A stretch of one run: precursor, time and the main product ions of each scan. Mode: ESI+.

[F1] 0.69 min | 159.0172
strong (>30%): 117.991 136.001
medium (5-30%): 58.954 99.980 141.006 154.012 159.017

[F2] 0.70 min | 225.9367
strong (>30%): 128.019 130.017 202.921 220.931
medium (5-30%): 68.983 86.993 100.025 110.009 112.007 117.991 136.001 146.030 184.910 192.986 211.953 220.981 225.937
weak (<5%): 70.980 82.014 88.991 105.004 148.027 179.951

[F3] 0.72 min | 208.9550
strong (>30%): 186.061 208.955
medium (5-30%): 80.948 82.946 158.066 176.077 180.961 204.071
weak (<5%): 68.983 86.993 90.977 105.003 140.056 147.050 168.051 190.945 191.077

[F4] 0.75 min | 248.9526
strong (>30%): 96.922 128.019 130.017 202.921 220.931 225.937
medium (5-30%): 68.983 80.949 82.014 82.946 100.025 110.009 112.007 146.030 184.910 201.925 211.954 238.942 243.947
weak (<5%): 84.012 129.020 148.027 161.097 219.934

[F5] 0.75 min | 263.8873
strong (>30%): 64.016
medium (5-30%): 80.948 218.118 224.225

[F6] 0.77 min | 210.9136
strong (>30%): 57.034 95.086 96.045 109.064 110.061 122.027 123.080 150.057 151.087 152.070 169.097 193.097

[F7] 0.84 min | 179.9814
strong (>30%): 82.014 100.025 118.035 179.981
medium (5-30%): 123.040 162.091
weak (<5%): 141.051 174.976

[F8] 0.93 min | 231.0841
strong (>30%): 231.083
medium (5-30%): 84.045 98.061 110.061 114.055 126.055 171.078 185.095 186.129 213.124 214.124
weak (<5%): 72.081 72.919 74.061 80.083 83.049 96.045 97.065 112.848 131.086 143.085 149.096 203.118

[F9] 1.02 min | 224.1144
strong (>30%): 209.091 224.111
medium (5-30%): 128.019 178.086 200.924 206.082 218.934
weak (<5%): 152.070 160.076 162.091 178.123 180.066 180.102 188.071 194.068 206.099 206.119 209.114

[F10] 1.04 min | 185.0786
strong (>30%): 185.078
medium (5-30%): 102.091 125.060
weak (<5%): 58.066 69.034 69.070 71.050 79.055 83.050 83.086 84.045 84.081 85.029 95.049 98.061 99.044 103.095 111.045 124.075 125.035 126.128 127.040 139.099 140.071 140.107 142.087 157.101 161.941 167.117 179.950

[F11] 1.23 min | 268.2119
strong (>30%): 74.097
medium (5-30%): 57.071 171.014 194.118 204.102 208.133 250.107
weak (<5%): 176.107 222.111 222.149 250.077

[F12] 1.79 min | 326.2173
strong (>30%): 74.097
medium (5-30%): 57.071 218.754 262.108 308.114
weak (<5%): 70.066 166.086 175.075 178.086 190.087 206.082 214.143 218.082 220.097 234.113 280.119 290.104 308.076 308.154

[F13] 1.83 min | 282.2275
strong (>30%): 74.097
medium (5-30%): 57.071 176.107 190.087 192.102 204.102 208.133 218.081 222.149 236.091 246.077 250.107 264.086 264.123 264.159
weak (<5%): 93.070 121.065 124.076 136.076 150.092 152.070 162.090 164.106 172.076 174.090 176.070 185.029 208.096 218.118 220.033 220.096 222.077 232.096 236.127 236.164 246.112

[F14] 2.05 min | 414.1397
strong (>30%): 74.097
medium (5-30%): 57.071 304.121 378.120 397.118
weak (<5%): 83.050 110.060 173.095 176.070 229.085 236.781 264.087 288.122 308.112 332.115 350.083 350.129 361.090 396.138 400.853

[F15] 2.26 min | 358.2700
strong (>30%): 74.097 100.112 114.092 358.268
medium (5-30%): 69.071 96.081 132.102 209.164 227.175 228.160 245.186 294.098 322.250 340.260 341.244
weak (<5%): 55.055 57.070 83.086 111.044 117.139 182.082 193.086 203.071 205.087 208.098 248.093 276.088 322.090 323.112 340.100

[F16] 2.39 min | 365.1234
strong (>30%): 74.097 155.086 157.102 159.081 173.096 185.096 187.076 189.092 199.075 201.092 213.090 215.107 227.108 229.086 231.103 241.086 255.102 259.098 273.076 273.114 283.098 287.099 301.111 305.107 319.125 329.108 333.189 347.121 347.166
medium (5-30%): 109.065 121.065 171.081 203.107 229.123 257.118 301.071

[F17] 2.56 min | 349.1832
strong (>30%): 349.181
medium (5-30%): 74.097 155.085 157.101 159.080 161.096 171.081 173.096 185.096 187.076 187.112 197.096 201.091 211.112 213.091 215.070 215.107 218.243 229.085 239.107 243.105 257.120 285.115 303.088 303.128 317.149 331.126
weak (<5%): 147.081 159.117 169.102 183.080 225.091 257.082 267.102 289.116 313.110

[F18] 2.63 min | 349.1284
strong (>30%): 74.097 83.050 105.070 143.086 145.102 157.102 159.080 169.102 171.081 173.097 183.081 185.096 187.075 187.112 197.096 199.112 201.092 211.112 213.091 215.070 215.106 217.858 229.085 239.106 243.103 257.082 257.118 285.117 289.112 303.088 303.128 313.114 331.083 331.127
medium (5-30%): 189.091 229.123

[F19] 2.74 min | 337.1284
strong (>30%): 74.097 131.086 135.081 143.086 145.102 147.081 157.102 159.080 159.117 163.076 171.080 173.096 175.075 185.097 187.112 189.091 199.076 199.111 201.091 203.071 203.107 213.091 217.087 227.107 231.100 245.081 245.116 255.102 273.115 277.116 291.130 301.111 319.126
medium (5-30%): 161.096 229.086 319.084

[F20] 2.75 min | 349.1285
strong (>30%): 74.097 109.065 143.085 145.101 147.080 157.101 159.080 171.080 173.096 175.076 183.116 185.097 187.075 187.112 197.095 199.112 201.091 211.075 211.111 213.092 213.127 215.070 215.105 229.086 239.106 243.102 257.081 257.118 267.102 285.078 285.114 289.115 303.087 303.129 313.109 331.126

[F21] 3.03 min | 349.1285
strong (>30%): 74.097 109.065 135.080 143.085 145.101 155.085 157.102 159.081 169.101 171.080 171.117 173.096 175.075 183.080 185.096 187.075 187.112 197.096 199.113 201.091 213.092 213.127 215.107 225.091 229.085 229.122 241.122 243.102 257.081 257.117 267.102 285.113 303.086 303.126 313.108 331.125

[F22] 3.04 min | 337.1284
strong (>30%): 74.097 83.050 109.065 119.086 138.091 143.086 145.101 147.081 157.101 159.080 159.118 161.096 163.075 171.080 173.097 175.076 185.097 187.075 187.112 189.091 199.112 201.091 203.071 203.106 213.091 217.085 217.123 218.261 227.107 231.100 245.117 255.102 273.114 291.128 301.108 319.125

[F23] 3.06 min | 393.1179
strong (>30%): 74.097 173.096 213.093 227.107 241.087 255.102 283.097 301.109 329.100 347.112 375.103 375.160 393.113
medium (5-30%): 123.044 147.081 157.102 159.081 183.117 187.113 189.091 195.118 197.097 199.076 199.112 201.092 203.107 220.025 225.092 229.122 239.107 241.123 243.102 273.113 283.134 329.141 357.139

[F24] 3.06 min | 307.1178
strong (>30%): 69.034 105.070 109.065 119.086 124.076 131.086 140.071 143.086 145.065 145.101 157.101 159.080 159.117 161.096 163.075 171.080 171.117 173.096 175.075 175.112 187.075 187.112 189.090 197.096 199.111 201.091 215.070 215.106 219.102 229.085 233.081 243.102 247.102 261.116 289.115 289.153

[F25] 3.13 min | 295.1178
strong (>30%): 109.065 119.086 124.076 131.085 133.101 135.081 143.086 145.101 147.080 154.086 157.101 159.081 159.117 161.096 163.075 175.076 175.112 177.091 185.096 187.112 189.091 189.128 190.086 190.122 203.070 203.106 204.102 208.098 213.091 217.086 231.101 249.116 250.108 259.097 277.113 278.102

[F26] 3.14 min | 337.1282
strong (>30%): 83.050 109.065 119.086 131.086 133.065 143.086 145.101 157.102 159.081 159.117 163.075 171.117 173.097 175.076 185.096 187.075 187.112 189.091 199.112 201.091 201.127 203.070 203.107 213.091 217.084 217.121 227.107 229.123 231.101 245.080 245.116 259.098 273.114 291.127 301.108 319.124

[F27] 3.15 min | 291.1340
strong (>30%): 291.132
medium (5-30%): 96.045 105.070 129.070 131.086 133.101 143.086 145.101 155.085 157.101 159.081 159.117 161.096 171.117 173.096 175.075 175.112 185.096 189.089 199.075 199.112 201.091 202.123 203.070 203.104 217.084 217.120 227.106 228.101 231.098 245.079 245.121 246.112 263.138 273.119 274.108

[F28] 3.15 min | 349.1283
strong (>30%): 74.097 83.050 143.086 145.101 157.101 159.081 159.117 161.096 169.102 171.081 171.117 173.096 183.117 185.096 187.111 197.096 199.076 199.112 201.092 211.076 211.112 213.091 213.128 215.107 225.091 229.086 229.122 239.107 243.066 243.102 257.118 261.116 285.114 303.127 313.107 331.123

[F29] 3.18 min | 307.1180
strong (>30%): 105.071 109.065 119.086 131.086 143.086 145.065 145.102 147.081 157.101 159.081 159.117 161.096 171.117 173.096 175.076 175.112 187.075 187.112 189.091 190.124 197.097 199.112 201.091 215.071 215.106 217.124 217.945 219.100 229.087 233.120 243.103 244.097 247.101 261.119 289.114
medium (5-30%): 191.107

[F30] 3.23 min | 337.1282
strong (>30%): 74.097 109.065 135.081 143.086 145.101 147.081 157.102 159.080 159.117 161.096 171.081 171.117 173.096 175.076 175.112 185.096 187.113 189.091 199.112 201.091 202.123 203.106 213.091 217.085 217.121 218.266 227.107 229.122 231.103 245.081 245.116 255.102 273.115 291.130 301.109 319.126

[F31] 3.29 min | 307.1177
strong (>30%): 105.070 119.086 124.076 131.086 133.102 140.071 143.086 145.101 147.081 157.101 159.080 159.118 161.096 171.117 173.096 175.075 175.111 177.092 187.076 187.112 189.091 191.106 199.112 201.091 215.070 215.106 217.123 219.100 229.087 233.120 243.103 247.100 261.116 263.175 289.113 289.152

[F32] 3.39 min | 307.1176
strong (>30%): 119.086 131.086 133.101 145.101 147.081 157.101 159.081 159.117 161.096 163.076 171.116 173.060 173.096 175.075 175.112 177.091 187.076 187.112 189.091 191.106 199.112 201.092 201.128 215.070 215.106 217.123 219.099 229.087 233.117 243.102 247.100 261.116 289.112
medium (5-30%): 109.065 133.065 143.085

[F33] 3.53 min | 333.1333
strong (>30%): 157.101 185.096 199.112 227.107 241.122 269.118 287.130 333.138
medium (5-30%): 74.097 79.055 105.070 131.086 143.086 145.101 159.081 159.117 169.101 171.081 171.117 173.097 181.101 187.112 197.096 197.131 201.127 213.091 213.128 215.106 241.087 245.116 246.150 259.134 269.082 273.114 287.094 315.129

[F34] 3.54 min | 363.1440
strong (>30%): 74.097 145.101 157.101 159.081 173.096 183.116 197.096 199.112 201.091 211.112 213.092 215.106 218.104 225.127 227.107 229.085 229.122 239.107 243.102 253.122 257.118 271.097 271.133 281.117 299.128 317.142 345.140 363.148
medium (5-30%): 169.101 171.117 185.096 213.127 225.091 289.108 303.127 327.122

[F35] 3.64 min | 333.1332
strong (>30%): 145.101 157.101 171.080 171.117 173.096 185.096 197.095 197.131 199.112 213.091 213.128 215.107 223.113 227.106 241.122 269.118 287.129 315.124 333.137
medium (5-30%): 93.070 131.085 143.086 159.080 169.101 175.075 183.117 185.133 187.076 189.090 199.075 201.091 241.086 245.117 259.097 273.113 315.169

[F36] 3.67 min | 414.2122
strong (>30%): 74.097
medium (5-30%): 57.071
weak (<5%): 333.134 361.125 379.141

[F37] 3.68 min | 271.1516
strong (>30%): 271.154
medium (5-30%): 93.070 95.049 97.065 105.070 109.065 119.086 143.086 147.081 155.086 157.101 159.080 165.091 169.101 171.116 173.096 181.101 183.080 183.117 189.092 197.096 197.132 199.111 201.091 207.100 211.075 211.112 215.106 225.090 225.128 229.086 243.102 243.137 253.123
weak (<5%): 133.102 193.085

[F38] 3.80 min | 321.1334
strong (>30%): 74.097 119.086 133.101 143.085 145.101 147.080 157.101 159.081 159.117 161.096 169.102 171.080 171.117 173.096 175.113 183.117 185.096 187.076 187.112 189.091 197.096 201.092 201.128 203.107 211.112 215.070 215.106 219.102 229.083 229.122 231.102 243.101 257.118 261.116 275.130 303.126

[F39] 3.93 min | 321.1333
strong (>30%): 105.070 119.086 124.076 135.081 143.086 145.101 157.101 159.081 159.117 161.096 171.117 173.096 175.075 175.111 183.117 185.096 185.134 187.076 187.112 189.091 201.091 201.126 211.112 213.128 215.106 229.083 229.122 257.117 261.113 275.129 303.128 321.138
medium (5-30%): 83.050 131.085 133.101 243.103

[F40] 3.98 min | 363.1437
strong (>30%): 143.085 157.101 159.080 171.117 173.096 183.117 197.096 199.112 211.112 213.091 215.108 227.107 229.122 243.102 243.136 253.123 255.138 257.118 271.133 299.129 317.140 345.134 363.148
medium (5-30%): 74.097 119.086 155.085 161.096 185.096 187.112 189.091 201.091 225.128 239.106 271.098 281.117 285.114

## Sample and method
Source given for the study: environmental samples
Mass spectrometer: Q Exactive HF
Preparation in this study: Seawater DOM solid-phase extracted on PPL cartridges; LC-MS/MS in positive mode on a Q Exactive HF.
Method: LC-MS/MS positive mode, Q Exactive HF
Material: seawater dissolved organic matter
Extract: PPL solid-phase extraction
Setting: ocean cast 12
Title: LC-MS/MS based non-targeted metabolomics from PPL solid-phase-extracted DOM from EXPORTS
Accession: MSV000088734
